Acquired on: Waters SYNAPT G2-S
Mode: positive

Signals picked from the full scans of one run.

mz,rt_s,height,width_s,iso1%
477.3001,1164,5.8e2,66,-
806.7159,1164,4.8e2,32,-
167.1182,1164,4.4e2,66,-
815.6424,1164,4.3e2,32,-
516.5394,1164,3.9e2,57,-
570.4545,1168,6.0e2,94,-
672.5243,1168,5.7e2,37,-
680.4778,1168,5.5e2,64,-
213.2410,1168,5.1e2,52,-
509.3569,1168,4.8e2,89,-
248.0592,1168,4.5e2,24,-
109.1017,1168,4.4e2,32,-
788.6179,1168,4.4e2,37,-
134.0698,1168,4.0e2,41,-
652.4080,1173,7.3e2,216,-
496.4167,1173,6.1e2,49,-
335.1665,1173,5.7e2,118,-
149.0449,1173,5.4e2,37,-
250.1915,1173,5.3e2,118,-
526.4270,1173,5.2e2,86,-
311.1149,1173,5.1e2,66,-
768.7008,1176,5.5e2,72,-
837.7688,1176,5.4e2,111,-
261.1965,1176,5.1e2,77,-
188.1282,1176,4.8e2,72,-
246.1269,1176,4.6e2,25,-
166.1327,1176,3.7e2,49,-
253.1910,1176,2.8e2,37,-
787.5973,1180,5.5e2,114,-
632.1093,1180,4.4e2,37,-
678.4711,1180,4.0e2,37,-
355.2849,1184,3.9e2,49,-
564.3551,1188,7.2e2,69,-
688.5129,1188,6.2e2,42,-
684.5533,1188,6.1e2,42,-
439.1936,1188,5.6e2,66,-
673.3360,1188,5.1e2,93,-
459.2785,1188,5.0e2,74,-
590.4177,1188,4.0e2,40,-
299.1614,1188,3.9e2,99,-
552.6331,1193,6.7e2,94,-
816.6373,1193,5.1e2,37,-
151.1223,1193,4.5e2,25,-
290.0136,1193,4.1e2,37,-
822.7550,1196,5.9e2,32,-
483.2163,1196,4.9e2,40,-
265.0200,1196,3.8e2,32,-
601.4667,1196,3.7e2,29,-
191.0012,1196,3.4e2,37,-
328.2052,1201,5.5e2,40,-
728.2362,1201,5.3e2,44,-
740.4561,1201,4.7e2,94,-
788.5931,1201,4.5e2,32,-
781.7041,1201,4.5e2,72,-
651.1405,1201,4.4e2,45,-
351.0958,1205,6.4e2,54,-
379.1920,1205,4.6e2,69,-
632.1124,1205,4.2e2,32,-
811.7501,1205,4.2e2,36,-
135.0796,1205,4.1e2,90,-
761.3863,1205,4.0e2,37,-
557.4418,1205,4.0e2,24,-
237.1578,1205,4.0e2,69,-
792.6615,1205,3.9e2,24,-
402.4081,1205,3.3e2,57,-
335.3402,1205,3.3e2,37,-
246.1245,1208,4.8e2,62,-
424.3603,1208,4.7e2,119,-
170.1177,1208,4.3e2,45,-
164.1068,1208,4.1e2,61,-
570.5922,1208,3.9e2,49,-
633.1060,1208,3.6e2,42,-
357.2377,1208,3.2e2,40,-
129.1023,1213,7.1e2,37,-
252.1700,1213,6.4e2,134,-
137.0956,1213,6.2e2,77,-
380.2956,1213,5.9e2,33,-
391.3395,1213,5.2e2,17,-
788.6060,1213,4.6e2,82,-
723.5192,1213,4.4e2,45,-
322.2096,1213,4.2e2,25,-
561.3753,1213,4.1e2,81,-
461.1958,1213,3.9e2,24,-
457.2970,1213,3.8e2,33,-
170.1282,1216,6.3e2,94,-
451.3620,1216,4.1e2,33,-
505.1033,1221,5.3e2,25,-
792.6974,1221,4.7e2,94,-
224.1645,1221,4.5e2,40,-
709.4409,1221,3.8e2,45,-
311.1155,1221,3.4e2,62,-
167.1181,1221,3.2e2,37,-
388.2541,1225,7.0e2,57,-
735.4696,1225,4.3e2,49,-
134.0698,1225,4.3e2,32,-
693.4510,1225,4.2e2,37,-
389.3948,1225,3.7e2,82,-
717.3615,1230,4.3e2,62,-
335.1228,1230,4.3e2,28,-
359.2403,1230,3.2e2,20,-
318.2773,1230,3.1e2,32,-
835.7494,1233,6.2e2,61,-
608.3855,1233,6.0e2,45,-
621.3978,1233,5.7e2,65,-
577.1207,1233,5.3e2,36,-
410.1834,1233,4.5e2,69,-
482.4029,1233,4.2e2,52,-
457.3039,1233,3.3e2,32,-
176.1280,1233,3.2e2,49,-
634.4488,1237,4.1e2,42,-
332.2121,1237,3.9e2,17,-
843.6798,1237,3.8e2,32,-
680.4776,1237,3.4e2,33,-
439.1896,1241,5.3e2,74,-
751.5620,1241,5.1e2,62,-
792.6589,1245,6.2e2,49,-
611.3550,1245,5.5e2,49,-
551.4957,1245,4.3e2,45,-
706.1173,1250,6.0e2,28,-
181.1580,1250,4.2e2,44,-
603.5303,1250,2.8e2,32,-
327.3833,1253,5.4e2,28,-
319.2830,1253,4.2e2,49,-
324.3249,1258,6.5e2,212,-
213.2406,1258,4.0e2,49,-
223.0630,1258,4.0e2,17,-
591.3858,1258,3.9e2,25,-
103.9559,1258,3.6e2,37,-
820.7367,1262,4.4e2,90,-
325.2112,1262,4.1e2,37,-
431.0826,1262,3.6e2,52,-
780.7040,1262,3.1e2,28,-
123.0917,1262,3.0e2,33,-
371.3258,1265,5.5e2,33,-
552.6323,1265,4.7e2,168,-
322.2107,1265,4.1e2,33,-
320.7137,1265,4.0e2,25,-
328.2064,1270,5.5e2,93,-
373.2179,1270,5.3e2,77,-
212.1639,1270,5.2e2,122,-
729.2238,1270,5.1e2,54,-
811.7512,1270,4.1e2,53,-
297.2147,1270,3.8e2,28,-
117.0910,1270,3.7e2,40,-
400.2516,1270,3.4e2,29,-
585.2863,1273,6.1e2,139,-
322.1329,1273,6.0e2,106,-
822.7430,1273,5.8e2,50,-
794.7183,1273,5.5e2,50,-
357.0114,1273,5.4e2,225,-
473.3183,1273,5.1e2,40,-
307.1995,1273,5.1e2,65,-
696.4342,1273,4.9e2,57,-
805.4154,1273,4.8e2,25,-
784.4875,1273,4.6e2,69,-
797.7320,1273,3.1e2,37,-
207.1854,1278,6.6e2,208,-
838.7718,1278,6.3e2,53,-
621.3901,1278,5.5e2,102,-
520.3285,1278,5.0e2,94,-
119.0868,1278,4.7e2,175,-
633.1044,1278,3.3e2,28,-
760.5699,1278,3.2e2,33,-
786.5970,1282,6.3e2,85,-
423.2374,1282,4.3e2,57,-
355.2847,1282,4.3e2,29,-
365.1313,1282,3.2e2,57,-
413.2662,1287,7.1e2,29,-
381.1091,1287,6.1e2,166,-
329.1929,1287,5.1e2,52,-
509.3597,1287,4.8e2,57,-
335.1653,1287,4.1e2,65,-
311.2032,1290,7.2e2,260,-
605.4005,1290,5.4e2,40,-
165.1388,1290,3.9e2,24,-
459.3061,1290,3.9e2,40,-
808.7351,1294,5.3e2,90,-
391.3386,1294,3.7e2,82,-
655.3762,1294,2.9e2,29,-
701.4108,1298,6.9e2,61,48
274.1698,1298,5.6e2,131,-
732.5430,1298,4.3e2,94,-
786.6038,1298,3.7e2,29,-
792.6749,1298,3.5e2,42,-
359.2383,1302,6.9e2,57,-
182.1754,1302,4.8e2,25,-
825.7636,1302,4.2e2,40,-
567.3270,1302,3.9e2,36,-
644.4939,1307,6.1e2,32,-
380.2951,1307,5.2e2,70,-
429.2939,1307,5.0e2,33,-
283.2626,1307,4.4e2,82,-
329.2074,1307,3.8e2,45,-
238.1801,1307,3.7e2,45,-
379.1922,1310,6.9e2,42,-
489.0526,1310,6.1e2,175,-
527.2444,1310,6.0e2,24,-
822.7371,1310,5.0e2,33,-
516.5393,1310,4.6e2,86,-
213.2407,1310,3.8e2,32,-
